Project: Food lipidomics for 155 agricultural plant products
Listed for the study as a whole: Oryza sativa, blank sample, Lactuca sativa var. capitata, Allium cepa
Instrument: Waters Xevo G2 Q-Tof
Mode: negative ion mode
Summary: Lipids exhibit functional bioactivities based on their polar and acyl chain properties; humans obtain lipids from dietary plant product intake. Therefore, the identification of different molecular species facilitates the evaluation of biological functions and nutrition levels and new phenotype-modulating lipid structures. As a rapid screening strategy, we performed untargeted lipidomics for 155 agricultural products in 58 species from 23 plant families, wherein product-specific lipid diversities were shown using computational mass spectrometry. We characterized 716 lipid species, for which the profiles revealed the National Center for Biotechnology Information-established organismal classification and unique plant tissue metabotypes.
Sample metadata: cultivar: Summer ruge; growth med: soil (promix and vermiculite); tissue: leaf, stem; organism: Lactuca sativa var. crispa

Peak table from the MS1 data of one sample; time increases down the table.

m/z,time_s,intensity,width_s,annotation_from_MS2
718.613,352,4.3e3,6,
682.636,352,3.8e3,5,
698.631,352,7.6e2,5,
780.610,352,1.7e3,6,
895.666,353,2.3e3,9,
547.474,353,2.7e3,9,
897.688,353,7.3e2,10,
710.630,355,1.3e4,6,C43H84NO6-
740.639,355,4.0e3,4,
727.619,355,2.8e3,7,
700.604,355,2.7e3,6,
730.615,355,2.2e3,6,
664.626,355,1.7e3,5,
762.587,355,1.2e3,5,
757.629,356,2.2e3,5,
694.634,356,1.7e3,5,
664.616,356,1.4e3,7,
695.633,356,1.2e3,6,
1027.741,357,1.8e3,9,
883.665,357,1.9e4,6,
873.637,357,2.1e3,6,
886.647,358,1.4e3,9,
875.638,358,1.0e3,6,
901.660,358,8.2e2,7,
845.648,359,2.2e3,5,
587.503,360,1.2e4,5,C38H67O4-
900.655,360,1.1e3,7,
514.499,360,9.3e2,8,
1053.752,361,8.6e2,5,
826.631,362,1.0e4,7,PE 42:2; C47H90NO8P [M-H]-
857.649,362,4.4e3,5,
764.608,362,1.4e3,15,
909.680,362,1.1e3,8,
869.557,366,8.3e3,5,
702.619,366,9.4e2,5,
712.644,367,3.2e3,4,
729.636,367,1.0e3,4,
871.663,368,1.9e3,12,
1003.742,368,1.0e3,7,
589.514,369,1.5e3,6,
849.644,369,1.2e3,7,
1004.751,369,1.1e3,5,
724.648,369,9.7e2,6,
860.666,370,6.9e3,7,
859.665,371,1.4e4,5,
754.655,371,8.3e3,5,C45H88NO7-
708.650,371,4.4e3,5,
771.649,371,3.8e3,7,
744.626,372,4.2e3,7,
850.638,372,8.1e2,6,
587.505,372,4.4e3,4,
806.619,372,1.2e3,6,
1029.760,373,4.4e3,8,
914.682,373,1.1e3,4,
871.668,373,8.6e2,3,
875.653,375,9.0e2,4,
870.621,375,8.9e2,2,
176.842,376,1.3e3,6,
915.686,376,1.2e3,9,
869.557,376,1.9e3,5,
885.681,376,3.6e3,6,
870.570,377,1.5e3,3,
672.459,377,8.1e2,2,
1055.785,377,7.5e2,2,
840.650,377,1.2e3,6,
671.465,377,1.1e3,9,
870.552,377,1.1e3,2,
871.652,377,1.0e3,3,
914.686,378,1.4e3,12,
451.451,378,6.7e3,5,
1057.759,379,1.5e3,5,
452.455,379,2.2e3,5,
1057.748,379,1.6e3,5,
671.457,380,7.8e2,2,
693.453,381,7.1e2,3,
756.670,381,1.7e3,6,
746.639,381,1.6e3,4,
773.660,381,1.1e3,5,
180.841,382,8.8e2,7,
1103.731,384,1.1e3,6,
1005.758,385,1.0e4,5,
738.663,385,2.3e3,5,
739.659,385,1.1e3,5,
575.503,386,2.3e3,8,
1068.757,386,8.2e2,6,
728.632,386,7.8e2,7,
755.652,386,7.6e2,6,
1031.779,388,2.6e3,5,
885.676,389,8.4e2,7,
615.537,390,2.1e3,5,
616.537,391,9.2e2,4,
176.843,391,1.2e3,19,
854.667,392,1.4e3,5,
764.600,392,9.2e2,4,
886.682,392,8.1e2,2,
180.840,392,9.2e2,7,
764.614,392,7.4e2,4,
695.463,393,1.7e3,11,
671.464,393,1.5e3,19,
545.494,394,2.1e3,5,
1443.930,394,9.4e2,4,
740.682,395,8.8e2,3,
671.472,396,1.2e3,2,
740.675,396,7.7e2,3,
542.530,397,1.0e3,6,
877.667,398,7.3e2,5,
887.696,398,2.1e3,4,
1443.927,399,1.3e3,8,
888.698,399,1.4e3,4,
782.682,400,1.2e3,5,
772.656,400,1.0e3,3,
1444.931,401,1.1e3,5,
180.839,401,8.9e2,9,
533.496,401,1.5e3,10,
914.693,402,8.8e2,3,
1007.776,402,7.5e2,3,
534.498,402,7.2e2,4,
1444.951,404,8.0e2,3,
672.476,404,7.3e2,2,
178.842,405,1.7e3,45,
693.456,405,9.9e2,2,
533.493,406,1.5e3,5,
176.844,406,1.1e3,4,
109.041,406,9.1e2,12,
669.449,406,7.6e2,14,
1034.798,408,1.3e3,5,
1033.791,409,1.6e3,5,
1446.943,409,8.7e2,2,
1444.932,410,1.1e3,8,
696.462,410,9.9e2,6,
479.483,411,5.6e3,5,
1443.927,412,7.6e2,5,
1446.950,413,9.9e2,9,
863.623,413,1.3e3,4,
695.465,414,1.4e3,14,
862.619,414,2.0e3,5,
693.448,415,1.4e3,10,
695.460,417,1.6e3,3,
579.570,418,7.3e2,4,
696.466,419,7.4e2,7,
681.604,419,1.1e3,6,
682.616,420,8.2e2,2,
176.841,421,1.2e3,8,
180.838,423,8.5e2,10,
573.526,424,2.0e3,5,
1447.960,424,9.4e2,8,
574.528,425,8.8e2,5,
915.723,425,9.6e2,3,
655.590,426,1.7e3,4,
656.589,426,8.6e2,5,
794.625,427,1.1e3,5,
693.440,427,7.7e2,3,
180.840,428,8.6e2,5,
672.462,430,7.9e2,2,
561.527,431,1.6e3,5,
1447.966,431,1.1e3,4,
109.040,432,9.7e2,8,
561.525,433,2.0e3,9,
669.453,434,7.8e2,4,
176.843,435,1.2e3,8,
178.841,436,1.7e3,13,
1445.952,436,7.9e2,4,
672.466,436,8.1e2,3,
533.529,437,7.9e2,8,
562.531,437,7.8e2,8,
695.465,440,1.7e3,37,
561.522,440,1.3e3,3,
507.514,441,2.7e3,3,
694.460,441,8.0e2,6,
508.519,442,8.4e2,3,
669.449,445,8.4e2,10,
696.469,445,8.0e2,13,
941.751,446,7.2e2,4,
709.636,446,1.3e3,6,
180.842,447,7.4e2,3,
627.572,448,1.0e3,3,
669.444,449,7.2e2,3,
944.769,451,9.8e2,5,
601.558,452,9.5e2,4,
943.759,453,1.7e3,5,
943.767,454,1.0e3,3,
180.839,454,8.7e2,1,
669.450,454,8.0e2,1,
683.619,454,2.3e3,3,
671.465,455,1.8e3,38,
669.445,456,7.8e2,2,
180.838,457,7.6e2,3,
178.842,458,1.6e3,31,
669.459,459,1.1e3,3,
693.451,460,1.3e3,18,
562.573,463,8.6e2,2,
669.449,464,8.3e2,17,
696.463,465,9.9e2,1,
672.469,465,8.7e2,9,
562.565,467,1.1e3,4,
672.464,467,7.5e2,2,
561.562,468,2.3e3,7,
695.467,468,2.0e3,30,
692.432,469,9.7e2,4,
535.546,470,1.1e3,5,
